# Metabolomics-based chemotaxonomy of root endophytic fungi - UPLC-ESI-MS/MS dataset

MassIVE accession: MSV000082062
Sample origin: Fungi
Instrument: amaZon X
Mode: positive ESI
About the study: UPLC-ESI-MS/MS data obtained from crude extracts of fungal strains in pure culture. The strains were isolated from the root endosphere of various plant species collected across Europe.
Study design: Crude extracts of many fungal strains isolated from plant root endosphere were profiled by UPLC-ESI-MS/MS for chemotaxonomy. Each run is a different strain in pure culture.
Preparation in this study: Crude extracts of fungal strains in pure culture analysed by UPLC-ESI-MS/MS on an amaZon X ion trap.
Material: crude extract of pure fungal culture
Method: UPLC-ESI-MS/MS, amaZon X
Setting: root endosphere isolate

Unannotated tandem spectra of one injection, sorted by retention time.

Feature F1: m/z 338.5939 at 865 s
{109.0731 (4), 121.1289 (11), 125.1277 (5), 135.0722 (16), 137.1003 (7), 142.1547 (4), 149.1447 (8), 151.0924 (3), 165.1177 (4), 177.1795 (9), 184.0962 (3), 191.1786 (4), 193.2307 (3), 195.0736 (5), 205.1421 (5), 212.1942 (4), 219.1121 (7), 226.2064 (4), 233.1605 (5), 247.1428 (5), 254.2304 (4), 296.3678 (4), 303.2798 (100), 304.3192 (18), 307.9625 (8), 309.0624 (4), 321.2974 (89), 322.3646 (12)}

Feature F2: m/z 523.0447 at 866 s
{205.0772 (4), 223.0503 (27), 224.1188 (5), 237.0996 (4), 245.0899 (11), 255.0773 (13), 256.1755 (5), 270.3258 (70), 286.2227 (4), 293.0852 (6), 298.3197 (100), 299.3236 (9), 330.7379 (8), 341.1921 (5), 353.1702 (5), 395.0923 (10), 407.2852 (6), 419.2850 (8), 447.3793 (5), 460.4919 (5), 463.2225 (6), 465.3432 (17), 467.2971 (5), 477.3448 (9), 479.2922 (5), 481.1648 (5), 505.3630 (8), 506.3798 (8)}

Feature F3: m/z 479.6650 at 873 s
{139.0844 (7), 197.0358 (100), 198.0305 (13), 239.0824 (9), 265.2596 (7), 271.1156 (7), 297.1154 (6), 313.2095 (5), 328.2094 (6), 385.1491 (8), 392.9281 (12), 407.6780 (7), 421.3271 (14), 422.8994 (7), 434.2405 (6), 435.3030 (7), 436.6781 (9), 438.3031 (8), 442.2405 (5), 449.8350 (13), 455.1499 (12), 457.3225 (16), 458.2507 (9), 458.7749 (17), 458.9843 (8), 461.3652 (15), 462.3439 (12), 464.6814 (7)}

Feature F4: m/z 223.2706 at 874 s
{119.0766 (6), 122.1310 (85), 139.8162 (13), 147.1306 (8), 153.1471 (9), 173.0807 (12), 175.1349 (13), 176.9820 (12), 179.0479 (10), 180.0216 (7), 181.0772 (57), 183.0303 (10), 203.0218 (8), 204.1155 (7), 205.0534 (100), 207.0726 (17), 208.1780 (6)}

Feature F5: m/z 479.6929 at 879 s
{177.1727 (4), 197.0646 (60), 198.0879 (13), 204.9775 (7), 206.0380 (11), 223.0314 (100), 224.0652 (66), 225.0139 (7), 239.1105 (10), 265.1777 (10), 269.0829 (4), 330.2454 (9), 331.2304 (5), 336.9911 (7), 337.2681 (5), 339.0739 (7), 355.1804 (4), 409.3275 (5), 415.3908 (4), 457.8879 (7), 458.2606 (8), 458.7709 (7), 459.2895 (21), 460.2016 (6), 461.2799 (11), 462.2658 (6), 463.1828 (10), 470.7799 (4)}

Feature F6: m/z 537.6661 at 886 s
{197.0805 (10), 213.0617 (8), 255.1033 (100), 256.1806 (11), 491.2823 (17), 491.5275 (4), 492.2377 (5), 492.4562 (2), 519.0885 (6), 519.9882 (2), 521.0743 (3)}

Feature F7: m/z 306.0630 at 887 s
{190.1593 (11), 245.0745 (3), 270.2077 (15), 286.1733 (39), 287.2042 (10), 288.1965 (100), 289.2108 (5)}

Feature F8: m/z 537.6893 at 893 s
{197.0691 (16), 198.9907 (2), 213.0569 (10), 215.1047 (2), 255.1207 (100), 256.1127 (12), 388.8735 (3), 479.3344 (2), 491.3232 (4), 497.2845 (2), 519.0924 (10), 521.0256 (4)}

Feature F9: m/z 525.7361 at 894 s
{163.1154 (2), 177.0603 (5), 181.0799 (6), 204.1153 (2), 205.0564 (9), 206.0737 (4), 223.0639 (46), 224.1392 (9), 245.0444 (100), 245.9629 (6), 247.0222 (2), 283.2531 (4), 290.1302 (4), 291.2350 (2), 318.2109 (15), 327.1205 (5), 480.2980 (3)}

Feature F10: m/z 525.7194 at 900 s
{177.1292 (4), 197.0808 (5), 204.9536 (5), 205.0985 (3), 209.0352 (11), 221.0927 (4), 223.0826 (52), 237.0729 (6), 245.0402 (72), 246.0274 (4), 255.1333 (31), 256.0975 (4), 269.2461 (4), 283.1253 (11), 290.2441 (12), 300.2641 (6), 316.3042 (4), 318.2767 (100), 319.2418 (16), 321.2148 (4), 327.1556 (31), 424.2475 (4), 479.3768 (8), 481.0882 (4), 491.2927 (10), 507.2961 (7), 508.9289 (6), 509.3214 (10)}

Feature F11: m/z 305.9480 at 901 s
{164.1523 (2), 190.1173 (11), 270.1766 (10), 286.1970 (45), 287.2679 (12), 288.2151 (100), 289.1438 (3)}

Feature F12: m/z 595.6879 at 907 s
{255.1127 (24), 256.2014 (5), 271.1158 (15), 272.1662 (2), 313.1447 (100), 314.1735 (16)}

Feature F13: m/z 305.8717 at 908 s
{190.1017 (9), 245.0440 (2), 270.1765 (15), 286.1888 (47), 287.2372 (10), 288.2151 (100)}

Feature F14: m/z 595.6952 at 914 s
{213.1075 (3), 255.1235 (27), 256.1362 (2), 271.1105 (19), 313.1679 (100), 314.1599 (11)}

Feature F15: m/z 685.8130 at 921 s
{200.0842 (19), 365.0219 (14), 384.0545 (8), 391.2713 (12), 392.2716 (16), 401.3031 (32), 405.0060 (100), 405.3547 (8), 417.2105 (12), 429.1155 (36), 459.4925 (20), 483.2395 (5), 498.2405 (42), 515.3524 (82), 531.3356 (15), 553.2928 (3), 557.2078 (7), 562.5546 (17), 586.4232 (3), 596.8967 (37), 601.0219 (68), 613.1786 (17), 615.4897 (10), 616.3664 (16), 653.6110 (5), 668.2717 (39), 683.3553 (3)}

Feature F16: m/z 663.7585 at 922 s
{489.4576 (4), 495.2729 (22), 496.2622 (17), 497.2993 (4), 551.3109 (84), 552.2675 (38), 553.3363 (6), 607.3347 (100), 608.2766 (27), 609.3018 (2)}

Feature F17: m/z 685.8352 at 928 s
{201.0217 (51), 212.0218 (26), 262.1155 (22), 377.2097 (20), 418.3031 (17), 419.2093 (28), 428.8426 (49), 439.2403 (18), 455.0530 (17), 489.2407 (45), 515.2511 (100), 536.1469 (32), 597.2401 (20), 603.8345 (41), 607.0216 (31), 616.3966 (19), 621.8032 (75), 626.6153 (22), 629.2717 (19), 638.2397 (14), 639.2717 (18), 640.3967 (22), 648.3345 (45), 649.4900 (14), 657.3656 (39), 668.3981 (69), 673.1158 (97), 679.4595 (35)}

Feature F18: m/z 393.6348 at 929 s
{155.0570 (3), 173.1018 (2), 187.0708 (2), 199.1471 (7), 200.0739 (2), 211.0107 (9), 213.1676 (5), 215.0758 (2), 223.0888 (3), 224.0883 (2), 225.1297 (4), 227.1328 (7), 235.0707 (3), 236.2027 (3), 239.1315 (4), 251.2152 (8), 253.0493 (2), 265.2800 (4), 267.1387 (18), 268.1465 (100), 269.1769 (26), 270.1471 (6), 291.1973 (7), 309.1838 (8), 323.2951 (3), 335.2076 (13), 375.1906 (4), 377.0483 (2)}

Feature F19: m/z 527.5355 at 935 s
{177.0650 (3), 181.1304 (2), 205.0454 (10), 223.1004 (73), 224.0519 (9), 231.1156 (3), 245.0273 (100), 246.0502 (17), 285.0633 (2), 318.2634 (6), 327.1776 (3), 485.2078 (2)}

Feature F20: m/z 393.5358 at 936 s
{151.1036 (3), 171.0844 (4), 199.0469 (6), 200.0282 (3), 211.1038 (7), 215.0974 (3), 223.1118 (4), 224.0913 (3), 225.1427 (5), 239.1538 (4), 249.1579 (6), 250.1824 (4), 251.1542 (8), 267.1337 (22), 268.1259 (100), 269.1373 (38), 270.1411 (4), 283.1264 (3), 291.1490 (3), 297.1915 (3), 309.1566 (7), 335.2461 (13), 336.3198 (4), 337.2869 (3), 347.0098 (3), 349.2297 (3), 375.3093 (8), 377.2368 (3)}

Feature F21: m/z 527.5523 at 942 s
{148.1018 (2), 177.0685 (8), 181.1187 (2), 205.0679 (13), 205.9927 (3), 209.0251 (11), 223.0819 (63), 224.1075 (10), 224.9280 (3), 245.0596 (100), 245.9955 (15), 269.1246 (2), 283.1914 (7), 290.2426 (11), 291.0217 (3), 300.2552 (3), 318.2499 (72), 319.2634 (17), 320.1473 (2), 327.1473 (12), 368.3031 (2), 384.0530 (2), 462.4291 (2), 483.2545 (4), 485.3976 (3), 508.3701 (2), 509.2725 (14), 510.3430 (8)}

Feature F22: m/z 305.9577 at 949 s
{190.1114 (15), 270.2438 (17), 286.2132 (41), 287.1819 (8), 288.2018 (100)}

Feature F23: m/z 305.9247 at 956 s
{164.0645 (2), 190.0645 (6), 270.2061 (14), 286.2119 (42), 287.1490 (9), 288.2035 (100), 289.1902 (3)}

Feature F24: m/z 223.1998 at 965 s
{122.0986 (100), 123.0244 (2), 137.0809 (12), 149.1053 (13), 163.0824 (2), 165.0090 (13), 165.1781 (11), 175.0833 (3), 176.9908 (5), 179.0550 (14), 179.8051 (18), 181.0692 (79), 183.9583 (2), 191.0178 (8), 200.9592 (4), 201.9906 (7), 203.0216 (15), 203.8338 (7), 205.0276 (91)}

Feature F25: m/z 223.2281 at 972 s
{122.0682 (100), 123.1128 (8), 133.0880 (5), 147.0281 (15), 151.0837 (5), 161.0842 (8), 164.9904 (7), 172.9781 (9), 177.0939 (20), 179.0691 (25), 181.0712 (65), 183.0249 (9), 185.0211 (5), 203.9899 (4), 205.0280 (96)}

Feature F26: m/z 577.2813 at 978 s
{223.1342 (3), 237.1686 (11), 253.1260 (30), 265.2145 (3), 295.1901 (46), 296.1116 (9), 323.2419 (4), 325.3914 (4), 336.8387 (3), 349.1578 (5), 393.1970 (10), 406.2288 (6), 448.2996 (3), 448.6645 (4), 501.4348 (6), 507.3735 (4), 531.3330 (4), 535.3704 (80), 536.3323 (19), 553.2751 (6), 558.3020 (4), 559.3173 (7), 561.2235 (16), 562.2238 (4), 563.1923 (4), 568.3024 (8), 569.3480 (4), 575.3796 (100)}

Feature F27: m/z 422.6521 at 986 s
{134.1094 (69), 135.0618 (7), 148.0744 (10), 162.1339 (4), 182.0558 (3), 195.0984 (14), 196.0779 (6), 210.1158 (5), 252.1605 (6), 260.2078 (3), 266.1797 (5), 274.2288 (8), 288.2276 (5), 296.2248 (11), 297.0539 (3), 309.2703 (3), 322.2590 (15), 323.2579 (3), 330.2446 (3), 336.2473 (100), 337.2269 (41), 338.2872 (16), 350.2972 (10), 351.2446 (6), 352.2614 (3), 364.4413 (3), 377.2371 (18), 378.2440 (4)}

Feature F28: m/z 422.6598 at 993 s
{120.0802 (3), 134.0956 (41), 148.1468 (9), 162.0679 (2), 169.9877 (3), 195.0529 (5), 196.0570 (3), 210.1893 (4), 252.1111 (3), 296.2137 (9), 297.1353 (3), 322.2213 (10), 323.2758 (4), 336.2366 (100), 337.2300 (36), 338.2681 (5), 350.2576 (8), 351.3062 (4), 377.2959 (7)}

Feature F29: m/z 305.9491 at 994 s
{164.1017 (3), 190.0771 (15), 212.1161 (2), 270.2170 (15), 286.2079 (46), 287.2456 (9), 288.2041 (100), 289.1824 (2)}

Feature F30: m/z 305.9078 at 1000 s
{190.1309 (12), 268.2260 (2), 270.1673 (15), 286.1930 (41), 287.2226 (7), 288.1934 (100)}

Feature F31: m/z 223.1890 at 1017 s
{104.9903 (2), 122.0605 (75), 123.0682 (8), 135.1770 (2), 151.1155 (5), 165.0224 (6), 178.0532 (4), 179.0683 (3), 181.0710 (42), 190.9872 (12), 200.8971 (3), 205.0511 (100), 207.0863 (10)}

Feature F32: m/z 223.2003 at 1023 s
{122.0766 (100), 125.1468 (6), 145.0816 (5), 147.1392 (5), 151.0780 (6), 161.1001 (3), 164.0840 (3), 165.1046 (15), 175.1459 (3), 176.9283 (7), 179.0377 (5), 181.0739 (44), 183.1325 (3), 191.1157 (3), 193.0217 (3), 196.9995 (4), 202.8967 (3), 203.9507 (4), 205.0836 (59), 207.1400 (4), 207.9591 (5), 219.9906 (4)}

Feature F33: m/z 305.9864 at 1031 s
{190.1080 (16), 268.1856 (2), 270.2087 (10), 286.1956 (46), 287.1815 (8), 288.2022 (100), 289.1981 (4)}

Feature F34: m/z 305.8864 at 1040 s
{190.1369 (13), 268.1273 (3), 270.2091 (14), 286.1950 (41), 287.2379 (9), 288.2130 (100), 289.2198 (3)}

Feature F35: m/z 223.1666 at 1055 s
{122.0718 (83), 138.0527 (4), 151.1777 (5), 161.1159 (6), 164.9369 (10), 174.8631 (4), 175.1111 (10), 177.1122 (7), 178.9491 (5), 179.1584 (4), 181.0015 (36), 183.1714 (13), 191.1346 (15), 194.9592 (5), 200.8130 (16), 202.1150 (4), 203.1001 (6), 203.9813 (13), 205.1159 (100), 206.9966 (10)}

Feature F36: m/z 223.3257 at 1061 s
{122.0763 (100), 155.0218 (8), 155.9592 (10), 163.1155 (11), 174.9592 (15), 177.0686 (15), 180.9895 (11), 183.0172 (21), 185.0220 (8), 198.8756 (10), 200.8794 (68), 201.9779 (39), 204.0247 (18), 205.0572 (71), 207.0693 (58), 208.0018 (9), 210.2107 (19)}

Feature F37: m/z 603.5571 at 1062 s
{247.2196 (16), 263.2603 (11), 265.2395 (49), 266.2355 (16), 319.2733 (16), 321.2778 (15), 359.7718 (10), 431.2279 (9), 454.7587 (10), 527.5829 (11), 528.5750 (10), 529.5054 (8), 545.4236 (9), 558.5063 (12), 561.2675 (17), 562.2521 (9), 571.6984 (100), 572.7484 (26), 575.6124 (13), 576.4242 (9), 576.6294 (9), 577.0873 (10), 579.4556 (10), 581.5336 (10), 582.5551 (12), 585.2024 (13), 592.7588 (9), 601.3367 (12)}

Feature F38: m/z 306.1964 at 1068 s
{190.0992 (11), 245.0722 (3), 270.1685 (13), 286.1910 (26), 287.2376 (8), 288.2005 (100), 289.2340 (10)}

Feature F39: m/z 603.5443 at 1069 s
{247.1932 (11), 265.2312 (41), 321.3172 (6), 417.3865 (7), 434.8996 (8), 509.5089 (11), 516.9369 (8), 527.5905 (7), 528.4283 (7), 529.4546 (9), 541.5220 (7), 545.3860 (11), 546.4199 (14), 556.3976 (6), 561.1974 (11), 562.0921 (10), 563.0525 (6), 570.9666 (7), 571.6993 (100), 572.7458 (17), 573.7124 (8), 580.7924 (10), 582.4525 (8), 583.4436 (13), 584.1104 (10), 584.7853 (9), 585.6313 (9), 595.0576 (8)}

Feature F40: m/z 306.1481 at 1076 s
{109.0779 (2), 174.1037 (3), 190.1090 (13), 223.0843 (5), 245.0657 (4), 270.2184 (13), 286.2230 (37), 287.2252 (8), 288.2028 (100), 289.2281 (7)}

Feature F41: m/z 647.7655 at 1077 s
{198.9162 (3), 234.9913 (13), 273.1022 (6), 291.1120 (13), 292.1373 (3), 329.2013 (15), 330.1073 (5), 335.0994 (3), 347.1732 (13), 348.1782 (5), 367.2054 (3), 385.1969 (27), 386.1859 (6), 403.1900 (2), 423.2050 (5), 441.2834 (100), 442.2688 (18), 479.2247 (2), 535.3481 (6), 536.3856 (2), 583.7153 (3), 591.3321 (40), 592.3269 (17), 603.4238 (3), 625.1108 (3), 627.8301 (2), 630.2330 (3)}

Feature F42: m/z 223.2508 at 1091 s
{122.0430 (19), 123.0917 (4), 147.1196 (9), 161.0210 (3), 177.0175 (11), 178.1344 (4), 178.9279 (7), 181.0603 (41), 183.0215 (10), 184.1158 (3), 192.8967 (4), 198.8551 (10), 200.9771 (19), 201.8573 (3), 203.0803 (7), 205.0417 (100), 206.1149 (3), 207.0557 (13)}

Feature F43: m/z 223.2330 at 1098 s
{121.9983 (42), 157.0498 (10), 162.0532 (4), 163.0842 (10), 165.1135 (10), 173.1431 (9), 176.9308 (5), 178.0212 (5), 181.1022 (51), 182.9234 (8), 184.9282 (7), 187.0531 (7), 190.0845 (16), 200.9079 (11), 203.1499 (4), 204.9979 (100), 205.8968 (11), 206.8966 (6), 208.0838 (14)}

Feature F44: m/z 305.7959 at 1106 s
{164.1403 (2), 190.1066 (13), 245.0039 (5), 270.2216 (16), 275.9471 (6), 276.8342 (6), 280.7958 (23), 281.8018 (8), 282.7673 (3), 286.2021 (28), 287.1759 (5), 288.2269 (100)}

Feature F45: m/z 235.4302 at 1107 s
{105.0451 (7), 117.1043 (9), 119.0936 (17), 131.1027 (17), 139.0798 (11), 144.1085 (7), 144.9917 (7), 147.1528 (22), 151.1296 (21), 157.0729 (46), 159.1151 (100), 161.0641 (15), 165.0539 (9), 175.0943 (44), 176.0854 (35), 179.1366 (8), 185.0672 (61), 189.0741 (61), 189.9505 (12), 191.1517 (58), 193.1808 (14), 203.1113 (36), 205.0614 (7), 207.0793 (36), 217.0178 (22), 218.0004 (6), 218.9084 (7), 219.8725 (6)}

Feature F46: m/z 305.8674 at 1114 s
{174.1519 (2), 190.1050 (12), 223.1321 (2), 245.0223 (5), 270.2559 (13), 275.9720 (8), 276.7947 (4), 280.8124 (29), 281.8259 (7), 282.2319 (2), 286.1754 (34), 287.2240 (7), 288.2141 (100)}

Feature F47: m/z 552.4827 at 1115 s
{359.8993 (12), 361.8870 (100), 362.8836 (14), 453.2541 (6), 477.6841 (6), 489.1393 (6), 489.7231 (11), 490.1084 (10), 490.7192 (12), 491.0110 (9), 491.3790 (24), 491.8437 (16), 492.3534 (17), 492.9061 (6), 493.1663 (7), 493.8624 (7), 494.3673 (7), 494.5979 (9), 495.0334 (6), 497.0204 (7), 498.0790 (6), 510.1780 (7), 521.1512 (8), 522.9618 (16), 523.2679 (13), 523.6919 (16), 524.0007 (8), 544.0795 (6)}

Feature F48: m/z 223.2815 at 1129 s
{122.0340 (13), 145.1467 (25), 147.1096 (12), 149.0016 (9), 151.1469 (5), 155.1468 (10), 162.1468 (6), 165.0632 (21), 177.0460 (15), 179.0681 (31), 181.0736 (100), 183.1308 (21), 198.9322 (30), 201.9383 (11), 203.2225 (22), 205.0754 (90)}

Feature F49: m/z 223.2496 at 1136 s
{103.0431 (3), 122.0836 (30), 125.0844 (3), 131.9281 (17), 146.9312 (9), 157.8031 (6), 161.0843 (2), 164.9909 (10), 174.9610 (10), 175.2023 (5), 176.8645 (4), 177.0735 (2), 181.0415 (45), 183.0640 (9), 191.0846 (11), 197.9893 (2), 198.9188 (5), 203.1700 (6), 203.8211 (16), 205.0857 (100), 217.2723 (4), 221.1500 (11)}

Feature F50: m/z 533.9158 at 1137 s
{444.0607 (7), 474.0569 (15), 475.0609 (7), 486.0539 (8), 487.0562 (4), 492.0811 (2), 502.1084 (8), 503.1136 (3), 504.0493 (100), 504.5953 (2), 505.0434 (34), 514.7731 (7), 515.1084 (2), 515.9596 (6), 517.0587 (34)}

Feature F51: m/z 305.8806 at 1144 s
{164.0748 (2), 190.0902 (10), 270.2067 (19), 276.8096 (2), 280.8183 (9), 281.7759 (3), 286.2163 (31), 287.2385 (7), 288.1830 (100)}

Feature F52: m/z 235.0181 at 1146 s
{123.0404 (16), 131.0194 (30), 141.0297 (10), 144.1487 (13), 147.1002 (43), 151.0362 (22), 154.9906 (12), 157.0452 (65), 159.1003 (85), 160.0135 (11), 161.0298 (21), 173.0456 (18), 174.0817 (16), 175.1216 (50), 176.0193 (35), 185.0823 (44), 186.0530 (10), 189.1202 (100), 191.0362 (47), 193.1063 (20), 202.1469 (11), 203.0858 (27), 204.9098 (34), 207.0879 (38), 215.0264 (13), 217.1377 (23), 218.9904 (14), 230.0144 (12)}

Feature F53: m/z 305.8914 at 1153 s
{164.0831 (3), 190.0991 (8), 270.2109 (14), 275.7949 (2), 280.8342 (14), 281.7828 (6), 283.2392 (2), 286.1776 (25), 287.2245 (7), 288.2123 (100)}

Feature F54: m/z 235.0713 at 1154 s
{117.0194 (15), 121.0842 (15), 129.1261 (13), 133.1626 (23), 138.9080 (13), 144.0171 (26), 144.9371 (17), 147.0603 (35), 151.1294 (20), 157.0608 (41), 159.0653 (60), 162.1307 (14), 174.0596 (17), 175.1207 (85), 176.0405 (22), 177.1606 (14), 179.2316 (18), 185.1310 (30), 189.0813 (89), 191.1164 (100), 193.0749 (26), 194.8427 (17), 203.0495 (84), 206.8395 (14), 216.9845 (37), 217.9340 (13), 218.8942 (25), 233.1131 (13)}
